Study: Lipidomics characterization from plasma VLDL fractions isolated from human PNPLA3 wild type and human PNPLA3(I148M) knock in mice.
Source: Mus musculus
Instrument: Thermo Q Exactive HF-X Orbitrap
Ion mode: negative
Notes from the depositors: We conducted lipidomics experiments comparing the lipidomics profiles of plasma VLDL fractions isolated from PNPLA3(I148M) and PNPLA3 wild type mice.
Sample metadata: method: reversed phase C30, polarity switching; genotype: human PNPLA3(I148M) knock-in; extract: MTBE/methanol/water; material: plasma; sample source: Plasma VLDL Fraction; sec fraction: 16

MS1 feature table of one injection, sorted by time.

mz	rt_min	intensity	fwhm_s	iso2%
610.8424	17.08	7.5e4	4	-
624.8596	17.09	1.1e5	11	-
219.0983	17.09	7.2e4	7	-
555.4990	17.09	5.5e4	8	-
709.6469	17.11	1.1e5	34	-
203.0600	17.11	7.0e4	11	-
259.9359	17.11	6.4e4	7	-
301.5270	17.12	6.1e4	14	-
342.0531	17.12	6.0e4	8	-
656.8227	17.14	1.2e5	70	-
731.6211	17.14	1.2e5	22	-
208.0726	17.14	8.6e4	42	-
249.2141	17.14	8.5e4	17	-
568.8925	17.14	8.3e4	9	-
264.9342	17.14	8.0e4	8	-
536.8639	17.14	7.9e4	28	-
372.1273	17.14	7.2e4	11	-
294.1791	17.14	6.1e4	8	-
656.8851	17.14	4.9e4	7	-
756.9447	17.15	1.1e5	15	-
710.6501	17.15	7.1e4	11	-
228.9053	17.15	6.6e4	27	-
385.9396	17.15	6.2e4	11	-
313.0465	17.15	5.8e4	17	-
693.6521	17.16	9.7e4	5	-
224.8539	17.18	1.4e5	8	-
814.6011	17.19	1.1e5	22	-
278.1109	17.19	9.7e4	51	-
346.9974	17.19	7.7e4	22	-
257.1253	17.21	6.3e4	11	-
427.9712	17.21	5.5e4	8	-
1029.8728	17.21	5.3e4	11	-
538.9262	17.22	9.6e4	81	-
232.9319	17.22	7.8e4	25	-
640.8101	17.22	7.3e4	13	-
466.9446	17.22	5.3e4	8	-
249.0093	17.24	2.0e5	26	-
224.8505	17.24	1.5e5	25	-
455.1515	17.24	1.0e5	49	-
537.5259	17.24	8.5e4	11	-
550.9454	17.24	8.0e4	13	-
329.1583	17.25	8.3e4	26	-
386.1300	17.25	7.1e4	11	-
292.0904	17.25	5.9e4	9	-
568.8929	17.27	8.5e4	6	-
439.8891	17.27	5.5e4	7	-
701.5846	17.28	9.3e4	18	-
317.9654	17.28	8.3e4	23	-
468.4507	17.28	7.6e4	9	-
288.9364	17.28	7.4e4	6	-
582.9086	17.28	7.4e4	12	-
241.0948	17.28	7.0e4	10	-
831.6596	17.30	1.1e5	9	-
247.9834	17.30	9.9e4	11	-
457.1672	17.30	6.2e4	7	-
814.6012	17.31	9.0e4	4	-
756.9449	17.31	7.3e4	4	-
652.8280	17.33	7.8e4	13	-
772.9582	17.33	6.9e4	11	-
238.0077	17.34	9.7e4	19	-
482.9577	17.34	9.6e4	11	-
287.0696	17.34	6.7e4	8	-
456.8980	17.34	6.1e4	8	-
484.9548	17.36	6.4e4	16	-
231.1101	17.37	8.0e4	23	-
238.9319	17.37	7.6e4	21	-
230.0974	17.38	5.3e4	21	-
514.8935	17.40	1.2e5	39	-
582.8808	17.40	7.9e4	4	-
555.4980	17.41	7.4e4	11	-
375.1638	17.43	6.6e4	8	-
367.9070	17.43	6.1e4	7	-
356.9011	17.44	1.4e5	25	-
560.8760	17.44	8.3e4	11	-
225.8968	17.44	7.3e4	12	-
313.0465	17.46	8.5e4	12	-
536.9291	17.47	1.2e5	12	-
250.1590	17.47	1.1e5	53	-
203.0205	17.47	1.0e5	29	-
237.0756	17.47	9.6e4	57	-
262.9896	17.47	8.7e4	54	-
511.4736	17.49	1.3e5	108	-
230.0413	17.49	8.6e4	35	-
285.9092	17.52	1.1e5	25	-
218.0780	17.52	9.4e4	56	-
756.9454	17.52	9.2e4	50	-
292.0900	17.52	7.0e4	10	-
427.9708	17.52	6.1e4	10	-
427.1563	17.52	6.0e4	9	-
457.1671	17.52	5.8e4	15	-
793.6298	17.52	5.8e4	6	-
301.5260	17.53	7.2e4	28	-
640.8106	17.53	7.0e4	9	-
241.0948	17.53	5.0e4	6	-
624.8600	17.55	1.1e5	15	-
249.1192	17.55	1.0e5	35	-
273.1205	17.55	7.5e4	13	-
690.9553	17.56	8.9e4	11	-
552.9426	17.56	6.9e4	21	-
355.0869	17.59	1.3e5	23	-
652.8287	17.59	7.7e4	20	-
209.1542	17.59	7.1e4	47	-
248.8291	17.61	1.1e5	95	-
555.4981	17.61	8.7e4	24	-
231.1101	17.62	9.7e4	13	-
484.9548	17.62	8.7e4	31	-
758.9433	17.62	8.5e4	6	-
247.7959	17.64	1.1e5	14	-
300.0817	17.64	1.0e5	62	-
227.0281	17.64	9.8e4	21	-
568.8927	17.65	7.2e4	22	-
304.1265	17.65	6.7e4	7	-
301.1152	17.67	1.2e5	22	-
492.8559	17.67	6.0e4	6	-
983.8400	17.70	1.1e5	6	-
358.0868	17.70	8.0e4	25	-
244.1066	17.70	7.1e4	7	-
430.9282	17.70	4.7e4	10	-
224.8509	17.71	1.6e5	46	-
317.9656	17.71	7.9e4	15	-
278.1109	17.71	7.9e4	8	-
482.4666	17.71	7.1e4	13	-
371.1686	17.71	6.7e4	5	-
701.5848	17.73	8.3e4	20	-
266.9103	17.73	7.7e4	22	-
640.8104	17.73	7.5e4	13	-
468.4504	17.73	6.6e4	8	-
762.6020	17.74	1.2e5	21	-
219.0983	17.74	9.9e4	30	-
250.9642	17.74	7.5e4	7	-
225.8968	17.74	7.0e4	14	-
550.9447	17.76	9.8e4	10	-
567.5361	17.76	8.5e4	21	-
413.0905	17.76	8.4e4	63	-
457.1669	17.76	6.4e4	8	-
582.9085	17.77	9.9e4	9	-
536.9295	17.77	8.8e4	8	-
292.0901	17.77	7.4e4	18	-
719.5871	17.77	6.8e4	13	-
400.1087	17.78	6.3e4	10	-
232.9318	17.80	9.0e4	24	-
224.8552	17.80	8.8e4	6	-
399.9602	17.80	8.2e4	34	-
481.4631	17.81	2.0e5	92	-
793.6293	17.81	6.5e4	9	-
582.8818	17.83	8.9e4	36	-
610.8428	17.83	5.7e4	10	-
212.9875	17.83	5.1e4	7	-
355.0870	17.84	9.4e4	14	-
250.1589	17.84	9.3e4	35	-
245.9889	17.84	6.2e4	14	-
369.1028	17.86	9.6e4	56	-
317.9654	17.86	7.7e4	7	-
482.9574	17.86	7.2e4	39	-
209.9265	17.86	4.9e4	9	-
554.8738	17.87	7.8e4	14	-
709.6472	17.89	6.6e4	6	-
244.1066	17.89	6.0e4	6	-
455.1517	17.89	6.0e4	5	-
249.1168	17.90	9.8e4	31	-
285.9091	17.90	9.2e4	18	-
371.9015	17.92	9.1e4	57	-
568.8927	17.92	6.9e4	10	-
624.8607	17.92	6.3e4	11	-
306.9194	17.93	1.0e5	20	-
230.0412	17.93	8.6e4	31	-
472.9357	17.93	5.0e4	10	-
247.7960	17.95	1.2e5	25	-
287.0694	17.95	1.0e5	43	-
208.0725	17.96	9.5e4	5	-
358.0861	17.96	8.9e4	12	-
346.9976	17.96	8.1e4	11	-
468.4500	17.96	5.7e4	6	-
414.1244	17.97	8.9e4	35	-
500.9062	17.97	7.6e4	11	-
216.1178	17.99	8.8e4	38	-
736.5862	17.99	7.7e4	11	-
467.9476	18.02	9.5e4	9	-
248.9376	18.03	1.7e5	6	-
656.8858	18.05	6.7e4	11	-
273.1204	18.06	8.2e4	11	-
245.9889	18.08	5.9e4	12	-
228.9811	18.08	5.9e4	7	-
552.9425	18.09	6.7e4	11	-
458.8940	18.09	4.7e4	9	-
536.9290	18.11	9.8e4	20	-
317.9654	18.11	9.0e4	10	-
264.9343	18.11	8.4e4	12	-
482.4662	18.11	7.5e4	27	-
238.0076	18.11	5.8e4	14	-
227.0281	18.12	8.3e4	33	-
249.2139	18.14	9.0e4	20	-
551.5415	18.14	7.8e4	13	-
209.1542	18.14	7.4e4	32	-
231.0485	18.14	7.3e4	18	-
374.9068	18.15	8.5e4	23	-
495.4787	18.17	1.7e5	64	-
292.0900	18.17	7.2e4	11	-
273.1206	18.20	8.1e4	12	-
528.4700	18.20	7.6e4	5	-
793.6289	18.21	7.6e4	7	-
266.9102	18.21	7.6e4	6	-
346.9973	18.21	7.1e4	11	-
496.4828	18.21	6.4e4	13	-
375.1642	18.21	6.1e4	4	-
772.9578	18.23	8.2e4	12	-
425.4006	18.23	7.0e4	18	-
583.5301	18.24	9.2e4	22	-
249.1194	18.26	9.2e4	15	-
306.9192	18.26	9.0e4	9	-
595.5682	18.26	7.4e4	5	-
259.9359	18.26	6.8e4	7	-
341.1582	18.26	5.7e4	5	-
582.9090	18.27	9.5e4	14	-
427.1563	18.27	8.1e4	6	-
358.0866	18.27	7.4e4	7	-
500.9064	18.29	6.4e4	6	-
371.9017	18.30	9.2e4	17	-
372.1269	18.30	7.9e4	13	-
468.4506	18.30	6.2e4	8	-
489.9295	18.30	4.6e4	6	-
300.0815	18.32	8.9e4	25	-
258.9164	18.32	8.9e4	4	-
743.5951	18.32	6.1e4	11	-
348.8697	18.33	2.3e5	9	-
356.9009	18.33	1.2e5	6	-
225.8969	18.33	8.4e4	5	-
485.1617	18.33	7.7e4	9	-
421.9427	18.35	8.9e4	10	-
624.8596	18.35	6.0e4	21	-
498.7847	18.36	1.5e5	9	-
248.7295	18.36	1.4e5	81	-
557.8336	18.36	1.2e5	9	-
550.8800	18.36	9.0e4	23	-
249.2141	18.36	9.0e4	5	-
772.9575	18.36	8.5e4	6	-
567.5365	18.36	7.9e4	13	-
237.9307	18.36	4.8e4	11	-
224.8539	18.38	1.5e5	20	-
568.8928	18.38	1.3e5	34	-
244.1066	18.38	6.8e4	12	-
292.0905	18.38	6.1e4	10	-
656.8227	18.39	1.0e5	52	-
554.8735	18.39	8.9e4	25	-
207.9309	18.40	9.5e4	48	-
652.8283	18.40	7.6e4	19	-
920.9498	18.40	6.8e4	5	-
496.4826	18.40	5.8e4	9	-
467.9480	18.42	8.5e4	7	-
238.0078	18.43	7.9e4	6	-
315.1427	18.43	6.1e4	14	-
236.9297	18.45	1.3e5	26	-
640.8098	18.45	6.9e4	14	-
224.8499	18.46	1.8e5	11	-
317.9656	18.46	9.3e4	11	-
219.0983	18.46	8.5e4	33	-
793.6290	18.46	8.2e4	5	-
266.9103	18.46	8.0e4	14	-
512.4773	18.46	5.7e4	6	-
249.0089	18.48	1.7e5	16	-
1079.8578	18.48	1.5e5	5	-
455.4113	18.48	7.6e4	11	-
244.1066	18.49	5.3e4	4	-
249.1164	18.51	1.1e5	10	-
1001.8415	18.51	1.0e5	6	-
991.9025	18.51	8.5e4	6	-
229.1083	18.51	6.3e4	14	-
536.9292	18.52	1.0e5	56	-
455.1516	18.52	9.0e4	33	-
1029.8692	18.52	8.0e4	11	-
743.5959	18.52	7.2e4	6	-
225.8970	18.52	6.9e4	4	-
367.9072	18.52	6.4e4	6	-
483.4425	18.54	9.5e4	24	-
484.9550	18.54	9.0e4	18	-
372.1267	18.54	7.5e4	19	-
323.0360	18.54	6.4e4	6	-
238.9318	18.54	6.1e4	8	-
798.6069	18.55	1.1e5	54	-
287.0695	18.55	1.0e5	61	-
399.9602	18.55	8.0e4	22	-
428.1015	18.55	7.3e4	11	-
582.9090	18.57	7.0e4	5	-
304.9144	18.57	7.0e4	10	-
535.9352	18.57	7.0e4	6	-
294.9537	18.58	1.7e5	13	-
285.9674	18.58	8.2e4	13	-
582.8819	18.58	8.1e4	19	-
496.4828	18.59	8.8e4	18	-
556.5017	18.59	6.0e4	8	-
208.0494	18.59	4.9e4	5	-
200.9190	18.61	1.4e5	127	-
273.1205	18.61	8.3e4	6	-
212.9106	18.61	7.2e4	10	-
565.5569	18.61	6.7e4	8	-
511.4736	18.62	8.3e4	20	-
656.8860	18.62	7.7e4	30	-
439.8887	18.62	7.1e4	10	-
466.9450	18.62	7.0e4	9	-
264.9343	18.64	1.0e5	14	-
228.9053	18.64	8.8e4	17	-
467.9479	18.64	8.6e4	11	-
482.4663	18.64	6.0e4	18	-
536.8634	18.65	9.6e4	18	-
317.9655	18.65	6.1e4	7	-
369.1029	18.67	1.0e5	43	-
690.9551	18.67	8.8e4	25	-
213.0990	18.67	6.2e4	5	-
457.1676	18.68	7.7e4	11	-
375.1642	18.70	6.5e4	11	-
224.8532	18.71	1.6e5	11	-
278.1109	18.71	9.9e4	61	-
249.2142	18.71	8.7e4	14	-
552.9422	18.71	8.0e4	6	-
731.6223	18.73	8.2e4	13	-
920.9513	18.73	7.5e4	11	-
374.9070	18.73	6.9e4	10	-
249.1199	18.74	9.6e4	11	-
414.1246	18.74	8.2e4	38	-
568.8928	18.74	7.4e4	22	-
425.4003	18.74	6.2e4	18	-
231.0484	18.76	6.7e4	10	-
238.9318	18.77	8.7e4	21	-
362.9414	18.79	1.0e5	139	-
212.9107	18.79	8.6e4	22	-
582.9088	18.79	8.1e4	22	-
266.9102	18.80	9.2e4	27	-
262.9894	18.80	8.7e4	49	-
439.8892	18.80	6.4e4	13	-
285.9091	18.81	8.7e4	49	-
442.8944	18.81	6.0e4	19	-
247.7959	18.83	1.0e5	18	-
510.4977	18.83	9.4e4	38	-
294.1791	18.83	8.6e4	12	-
554.8743	18.83	8.5e4	21	-
540.8577	18.83	6.7e4	4	-
1029.8737	18.83	6.1e4	9	-
207.9310	18.84	9.4e4	18	-
230.0975	18.84	9.2e4	64	-
313.0467	18.84	8.3e4	18	-
482.9575	18.84	7.8e4	37	-
624.8606	18.84	6.9e4	21	-
500.4386	18.84	5.6e4	5	-
654.8260	18.86	1.3e5	24	-
301.5257	18.86	6.8e4	34	-
244.1066	18.86	6.5e4	19	-
538.5291	18.86	5.9e4	4	-
772.9585	18.89	7.7e4	8	-
536.8640	18.89	6.0e4	11	-
203.0205	18.90	8.7e4	41	-
232.9318	18.90	8.0e4	25	-
331.1130	18.90	7.3e4	11	-
253.0889	18.92	7.7e4	7	-
231.0484	18.92	7.4e4	13	-
550.9450	18.93	8.2e4	7	-
285.9675	18.93	7.4e4	10	-
483.4425	18.95	9.4e4	7	-
428.1018	18.95	8.6e4	16	-
640.8107	18.95	7.5e4	12	-
219.0983	18.95	6.8e4	11	-
496.4822	18.95	5.7e4	10	-
300.0816	18.96	9.5e4	25	-
249.0100	18.98	1.8e5	7	-
346.9975	18.99	8.5e4	7	-
467.9480	18.99	6.6e4	15	-
509.4941	19.00	1.9e5	64	-
539.5050	19.02	1.3e5	80	-
399.9598	19.02	1.2e5	7	-
439.8892	19.02	7.7e4	13	-
611.5611	19.03	8.2e4	9	-
257.1256	19.03	8.0e4	11	-
540.8583	19.03	7.9e4	6	-
736.5857	19.03	7.2e4	27	-
384.9486	19.05	1.5e5	205	-
610.8432	19.05	1.1e5	7	-
455.1513	19.06	1.1e5	14	-
772.9579	19.06	7.8e4	27	-
595.5685	19.06	7.7e4	15	-
524.5132	19.06	5.8e4	16	-
249.0232	19.08	1.4e5	39	-
262.1237	19.08	8.0e4	8	-
510.4976	19.08	7.0e4	18	-
249.2139	19.09	7.2e4	13	-
482.9572	19.09	6.7e4	16	-
375.1639	19.09	6.5e4	17	-
346.8719	19.12	2.3e5	13	-
511.4737	19.12	9.1e4	9	-
253.0890	19.12	7.9e4	5	-
798.6067	19.14	1.1e5	5	-
439.4158	19.14	9.8e4	46	-
553.5215	19.14	9.0e4	10	-
568.8926	19.15	9.3e4	19	-
385.9393	19.15	8.8e4	25	-
231.0484	19.17	7.9e4	12	-
920.9515	19.17	7.4e4	6	-
624.8606	19.17	6.9e4	16	-
224.8548	19.18	1.5e5	17	-
248.8275	19.18	1.0e5	16	-
241.0945	19.18	8.0e4	12	-
371.1684	19.18	6.4e4	18	-
